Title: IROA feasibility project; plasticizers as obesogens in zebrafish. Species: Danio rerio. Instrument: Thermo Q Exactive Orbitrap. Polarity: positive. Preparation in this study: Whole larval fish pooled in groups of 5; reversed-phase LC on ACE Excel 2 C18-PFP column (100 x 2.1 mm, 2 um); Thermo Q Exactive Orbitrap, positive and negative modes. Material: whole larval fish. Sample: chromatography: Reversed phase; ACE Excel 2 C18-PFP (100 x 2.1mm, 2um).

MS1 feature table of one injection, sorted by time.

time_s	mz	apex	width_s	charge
889	297.081	2.3e5	3	1
889	149.045	1.8e5	3	-
889	224.063	5.1e4	3	-
890	303.254	5.9e4	3	1
890	494.173	4.1e4	3	-
890	336.309	2.6e5	3	1
890	319.283	1.5e5	3	1
890	341.265	1.4e5	3	1
890	851.252	3.8e4	23	-
890	81.520	7.1e4	1	-
890	227.200	5.6e4	7	-
891	85.076	5.9e4	1	-
892	81.521	6.4e4	1	-
892	377.324	2.0e5	7	1
892	399.309	1.9e5	7	1
892	210.221	5.4e4	3	1
893	850.252	5.1e4	22	-
894	238.199	9.6e4	5	-
894	329.210	3.7e4	3	-
895	343.286	5.7e4	104	-
895	807.568	3.9e4	49	-
896	81.521	6.2e4	6	-
896	275.258	2.2e5	3	1
896	297.239	1.8e5	3	1
896	292.283	1.1e5	3	1
897	85.076	1.0e5	1	-
897	355.280	2.4e5	7	1
897	333.299	2.4e5	6	1
897	151.096	5.7e4	16	-
898	299.257	1.2e5	3	1
898	459.244	3.9e4	61	-
898	141.091	3.9e4	4	-
898	339.289	4.6e4	4	1
899	88.076	1.1e5	8	1
899	261.184	8.3e4	3	1
899	81.521	4.8e4	4	-
900	85.076	8.3e4	1	-
902	309.203	4.8e4	3	1
902	304.248	4.4e4	3	1
902	199.169	2.8e5	3	1
902	111.117	1.7e5	3	1
903	85.076	1.2e5	1	-
903	403.231	1.2e5	3	1
903	80.948	7.9e4	109	-
903	425.216	4.6e4	3	1
903	84.058	4.6e4	23	-
903	88.076	1.1e5	7	-
904	306.299	1.0e5	7	1
904	806.567	7.3e4	70	-
904	311.255	1.2e5	7	1
904	289.273	1.2e5	7	1
904	301.215	6.7e4	3	1
904	85.076	6.2e4	1	-
904	107.070	4.3e4	7	-
905	90.526	1.3e5	4	-
905	299.257	1.0e5	3	1
905	255.232	4.6e4	17	1
905	81.521	4.6e4	3	-
906	366.373	9.6e4	19	-
906	740.525	5.7e4	25	-
906	748.524	4.8e4	20	-
907	85.076	1.1e5	1	-
907	349.201	2.1e5	2	1
907	371.182	1.9e5	2	1
907	366.226	8.7e4	2	1
907	81.520	4.8e4	1	-
907	219.065	3.7e4	3	-
908	88.076	1.1e5	4	-
908	85.076	8.0e4	1	-
909	285.279	3.7e4	4	-
910	80.948	7.1e4	6	-
910	85.076	9.6e4	1	-
911	300.289	1.9e5	3	1
911	253.288	5.5e4	15	1
912	443.238	1.4e5	3	1
912	438.284	8.5e4	3	1
912	403.247	5.1e4	2	1
912	125.096	2.8e5	3	1
912	143.106	6.2e4	3	-
913	90.526	1.2e5	15	-
913	312.326	4.0e4	14	-
913	84.058	4.6e4	6	-
914	88.076	1.0e5	3	-
914	85.076	1.0e5	1	-
914	280.263	4.4e4	3	1
914	221.153	1.3e5	3	1
915	429.261	2.1e5	2	1
915	424.307	4.9e4	2	1
917	80.948	7.0e4	8	-
917	85.076	7.2e4	1	-
918	81.520	4.5e4	2	-
918	84.058	4.5e4	6	-
919	327.325	3.7e4	51	-
919	283.262	4.2e4	4	-
920	85.076	2.5e5	1	-
920	81.045	1.1e5	1	-
921	394.354	5.0e4	5	1
921	378.332	3.7e4	3	1
921	356.353	3.7e4	3	-
921	88.076	1.1e5	10	1
923	227.200	3.8e4	3	-
923	85.076	1.1e5	1	-
923	434.467	3.9e4	9	-
924	84.058	4.5e4	2	-
924	90.526	1.0e5	4	-
925	119.086	2.5e5	3	1
925	84.058	4.8e4	3	-
925	81.520	4.4e4	13	-
926	338.342	5.7e4	9	1
926	85.076	1.8e5	1	-
926	88.076	1.1e5	5	-
927	221.153	2.0e5	3	1
927	350.325	6.6e4	4	1
927	217.159	4.6e4	3	1
927	355.281	3.9e4	3	-
927	228.232	4.6e4	4	-
928	85.076	1.5e5	2	-
929	279.158	1.2e5	4	1
929	429.261	6.5e4	4	1
929	167.034	4.4e4	3	-
930	85.076	1.6e5	1	-
930	251.047	7.3e4	3	1
930	407.278	6.8e4	3	1
931	88.076	1.1e5	6	-
933	90.526	9.6e4	10	-
933	85.076	1.0e5	1	-
934	684.204	3.6e4	39	-
935	135.080	7.5e4	3	-
935	85.076	1.6e5	1	-
935	286.309	4.8e4	6	1
935	84.058	5.1e4	15	-
936	371.315	4.3e4	7	1
937	85.076	1.7e5	1	-
937	311.294	1.1e5	3	1
938	85.076	1.2e5	1	-
938	926.273	3.8e4	14	-
938	71.060	5.3e4	71	-
939	90.526	8.7e4	2	-
940	297.080	4.3e4	4	1
941	559.132	2.8e5	3	1
941	223.063	1.8e5	3	-
941	519.139	1.4e5	3	-
941	537.148	8.7e4	3	1
941	520.140	8.6e4	3	-
941	190.071	6.0e4	3	-
941	167.055	5.3e4	3	-
941	433.991	4.4e4	6	1
941	149.044	3.9e4	3	-
941	568.189	3.8e4	3	1
941	90.526	9.0e4	3	-
941	331.190	8.5e4	3	1
941	521.139	5.0e4	3	1
942	105.042	1.6e5	137	-
943	85.076	1.0e5	3	-
943	71.085	5.5e4	2	-
943	924.270	5.2e4	25	1
944	84.057	6.5e4	2	-
944	340.358	6.1e4	14	-
944	389.267	4.3e4	6	-
944	786.597	4.2e4	78	-
944	74.060	1.5e5	5	-
944	85.101	3.9e4	2	-
945	235.205	5.9e4	4	-
945	111.522	4.1e4	2	-
945	134.071	3.8e4	11	-
945	256.299	1.6e5	8	1
945	80.948	9.1e4	46	-
945	453.242	8.3e4	97	-
945	434.467	4.3e4	2	-
945	81.521	4.3e4	7	-
945	83.082	3.6e4	9	-
945	90.526	1.2e5	7	-
945	99.512	6.2e4	21	-
946	411.212	5.1e4	48	-
946	71.085	1.8e5	2	-
946	245.295	9.1e4	7	-
946	219.174	8.0e4	3	-
946	83.040	4.3e4	7	-
946	84.057	7.4e4	2	-
946	304.298	1.2e5	4	1
946	85.101	6.7e4	7	-
946	83.080	5.3e4	9	-
946	806.574	4.4e4	1	-
946	434.465	4.1e4	1	-
947	90.507	3.7e4	3	-
947	123.079	5.0e4	1	-
947	81.045	1.6e5	1	-
947	99.055	1.4e5	10	-
947	113.071	4.8e4	1	-
947	122.071	4.0e4	1	-
948	243.187	6.1e4	2	-
948	356.351	6.0e4	7	-
948	82.945	3.9e4	9	-
948	71.060	5.3e4	8	-
948	433.992	4.6e4	2	-
949	331.284	9.9e4	3	-
949	730.534	3.9e4	11	-
949	325.308	3.9e4	32	-
949	127.111	2.3e5	3	1
949	88.076	1.3e5	40	-
